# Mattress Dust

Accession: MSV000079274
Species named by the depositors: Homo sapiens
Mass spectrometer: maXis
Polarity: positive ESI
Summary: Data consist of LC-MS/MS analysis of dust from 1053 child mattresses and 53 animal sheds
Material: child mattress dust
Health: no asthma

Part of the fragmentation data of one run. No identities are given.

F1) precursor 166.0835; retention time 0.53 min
    [91.056]=56
    [93.070]=41
    [103.054]=999
    [104.056]=73
    [118.064]=65
    [119.070]=36
    [120.080]=959
    [121.082]=131
    [164.124]=36

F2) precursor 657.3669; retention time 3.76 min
    [656.355]=30
    [657.368]=999

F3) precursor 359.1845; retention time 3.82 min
    [202.104]=999
    [216.123]=838
    [233.066]=959
    [249.112]=939
    [315.151]=892

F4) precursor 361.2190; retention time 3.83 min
    [233.069]=50
    [256.186]=34
    [359.191]=48
    [361.218]=999

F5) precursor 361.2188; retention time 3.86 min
    [359.203]=60
    [361.218]=999

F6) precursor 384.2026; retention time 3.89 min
    [178.119]=254
    [205.129]=215
    [384.203]=999

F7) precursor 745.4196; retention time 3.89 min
    [745.416]=999

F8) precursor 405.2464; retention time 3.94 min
    [403.216]=133
    [403.711]=56
    [405.245]=999

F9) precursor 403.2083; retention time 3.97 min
    [196.082]=620
    [381.197]=537
    [403.210]=999

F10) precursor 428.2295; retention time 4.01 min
    [425.221]=39
    [425.728]=81
    [428.230]=999

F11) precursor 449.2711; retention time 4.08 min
    [133.086]=132
    [144.074]=90
    [145.015]=92
    [189.039]=122
    [221.138]=86
    [233.066]=146
    [277.095]=91
    [447.238]=229
    [447.732]=327
    [449.269]=999

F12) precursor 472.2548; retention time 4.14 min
    [111.043]=45
    [233.065]=37
    [277.096]=40
    [469.245]=36
    [469.749]=56
    [472.256]=999

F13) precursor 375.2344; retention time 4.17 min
    [373.220]=108
    [375.234]=999

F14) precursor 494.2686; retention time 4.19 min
    [133.085]=32
    [144.077]=45
    [168.077]=26
    [233.065]=31
    [491.263]=71
    [491.760]=28
    [492.271]=27
    [494.269]=999

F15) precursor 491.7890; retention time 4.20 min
    [133.086]=748
    [144.077]=591
    [177.113]=999
    [221.133]=460
    [233.069]=398
    [262.122]=408
    [277.099]=523

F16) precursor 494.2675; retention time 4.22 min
    [168.071]=82
    [491.254]=55
    [491.767]=87
    [492.267]=54
    [494.267]=999

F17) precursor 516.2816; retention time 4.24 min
    [133.086]=29
    [144.076]=25
    [166.091]=28
    [177.113]=20
    [514.284]=37
    [516.281]=999

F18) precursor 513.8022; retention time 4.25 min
    [133.084]=567
    [144.077]=880
    [166.092]=505
    [177.109]=999

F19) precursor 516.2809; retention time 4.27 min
    [133.086]=60
    [516.284]=999

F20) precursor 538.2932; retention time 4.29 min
    [133.083]=35
    [144.077]=35
    [166.088]=30
    [177.114]=21
    [535.282]=39
    [535.787]=29
    [538.294]=999

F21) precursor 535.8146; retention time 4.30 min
    [166.085]=999
    [513.266]=946

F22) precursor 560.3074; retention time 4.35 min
    [133.086]=67
    [144.077]=32
    [166.086]=45
    [177.110]=41
    [557.805]=45
    [560.309]=999

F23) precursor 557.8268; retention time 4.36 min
    [177.110]=999

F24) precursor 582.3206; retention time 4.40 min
    [133.083]=55
    [144.076]=97
    [582.321]=999

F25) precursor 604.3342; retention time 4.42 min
    [144.075]=76
    [177.109]=43
    [604.333]=999

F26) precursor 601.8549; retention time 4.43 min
    [133.087]=922
    [144.073]=999
    [166.089]=672

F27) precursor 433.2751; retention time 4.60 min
    [431.219]=67
    [433.274]=999

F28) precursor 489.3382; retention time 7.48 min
    [365.147]=50
    [419.181]=63
    [420.178]=24
    [489.338]=999

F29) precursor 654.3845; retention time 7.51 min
    [133.085]=71
    [144.075]=61
    [166.084]=53
    [233.189]=87
    [651.417]=241
    [651.890]=55
    [652.398]=54
    [654.385]=999

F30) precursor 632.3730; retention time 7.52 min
    [133.085]=50
    [166.087]=76
    [233.187]=84
    [234.193]=57
    [629.361]=53
    [632.372]=999
